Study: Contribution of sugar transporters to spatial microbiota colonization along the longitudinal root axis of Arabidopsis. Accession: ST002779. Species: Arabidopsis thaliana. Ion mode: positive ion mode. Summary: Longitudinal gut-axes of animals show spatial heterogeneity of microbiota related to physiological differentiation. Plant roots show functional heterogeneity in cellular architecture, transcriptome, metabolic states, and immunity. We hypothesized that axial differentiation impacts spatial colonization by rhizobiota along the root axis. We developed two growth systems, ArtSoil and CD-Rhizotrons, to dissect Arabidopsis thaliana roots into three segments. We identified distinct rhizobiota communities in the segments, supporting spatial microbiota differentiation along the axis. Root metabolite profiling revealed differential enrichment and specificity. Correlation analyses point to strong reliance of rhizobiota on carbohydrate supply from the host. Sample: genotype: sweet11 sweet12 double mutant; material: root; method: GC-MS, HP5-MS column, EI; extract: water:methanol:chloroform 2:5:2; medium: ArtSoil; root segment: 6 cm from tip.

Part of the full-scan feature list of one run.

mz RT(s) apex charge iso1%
246.1 1272 3.9e3 - -
169.1 1272 3.2e3 - -
231.1 1272 3.1e3 - -
82.0 1272 2.9e3 - -
173.0 1272 2.9e3 - -
109.0 1272 2.8e3 - -
228.1 1272 2.8e3 - -
171.1 1272 2.3e3 - -
170.0 1272 2.2e3 - -
137.1 1272 1.6e3 - -
125.1 1272 1.6e3 - -
199.0 1272 1.2e3 - -
257.0 1272 1.2e3 - -
129.0 1272 6.2e3 - -
71.1 1272 5.7e3 - -
97.1 1272 5.7e3 - -
132.0 1272 4.4e3 - -
85.1 1272 4.4e3 - -
143.0 1272 3.3e3 - -
113.1 1272 3.2e3 - -
139.1 1272 3.0e3 - -
109.1 1272 2.8e3 - -
84.0 1272 2.5e3 - -
497.4 1272 2.1e3 1 45
356.1 1272 1.4e3 - -
230.1 1272 1.3e3 - -
198.0 1272 1.2e3 - -
154.0 1272 2.4e3 - -
266.2 1272 2.3e3 - -
72.1 1272 1.6e3 - -
117.0 1272 7.1e3 - -
118.0 1272 1.3e3 - -
126.0 1272 1.8e3 - -
89.0 1272 1.5e3 - -
150.0 1272 1.3e3 - -
156.0 1273 3.2e3 - -
325.1 1273 2.4e3 - -
141.0 1273 1.3e3 - -
185.1 1273 6.4e3 1 21
324.2 1273 2.1e3 - -
395.3 1273 1.9e3 1 35
99.0 1273 3.0e3 - -
414.3 1273 1.9e3 - -
110.1 1273 1.4e3 - -
158.0 1273 1.2e3 - -
332.1 1280 1.6e3 - -
361.1 1281 1.7e3 - -
85.1 1283 1.2e3 - -
173.0 1284 1.4e3 - -
357.0 1284 1.2e3 - -
218.0 1284 3.8e3 - -
159.0 1284 1.4e3 - -
305.1 1284 1.2e3 - -
179.0 1284 3.9e3 - -
137.0 1284 1.9e3 - -
243.0 1284 1.3e3 - -
180.0 1284 1.2e3 - -
189.0 1284 2.0e3 - -
233.0 1284 1.8e3 - -
319.1 1284 1.7e3 - -
203.0 1284 1.2e3 - -
265.0 1288 4.4e3 - -
417.0 1288 1.7e3 1 35
87.0 1288 1.5e3 - -
413.0 1288 1.4e3 - -
327.0 1288 6.7e3 1 30
415.0 1288 5.4e3 1 43
324.9 1288 3.8e3 - -
205.0 1288 3.5e3 - -
206.0 1288 2.1e3 - -
325.9 1288 1.7e3 - -
267.0 1288 9.4e3 1 28
369.1 1288 8.9e3 1 40
401.0 1288 6.5e3 1 39
505.1 1288 6.0e3 1 34
296.1 1288 5.8e3 - -
297.0 1288 3.9e3 1 26
279.0 1288 3.5e3 - -
339.0 1288 2.8e3 1 32
145.0 1288 2.4e3 - -
460.9 1288 2.1e3 1 28
475.0 1288 2.0e3 1 40
489.0 1288 1.7e3 1 43
359.0 1288 1.6e3 1 27
280.0 1288 1.6e3 - -
577.2 1288 1.5e3 1 48
399.0 1288 2.9e3 1 37
266.0 1288 1.6e3 - -
353.0 1288 1.2e3 - -
146.0 1288 1.4e3 - -
97.0 1289 2.2e3 - -
297.0 1296 2.3e3 1 24
361.1 1296 1.7e3 - -
159.0 1296 1.4e3 1 21
103.0 1297 4.8e3 - -
239.0 1297 2.8e3 - -
357.1 1297 2.7e3 1 30
137.0 1297 2.3e3 - -
92.9 1297 1.5e3 - -
189.0 1297 2.0e3 - -
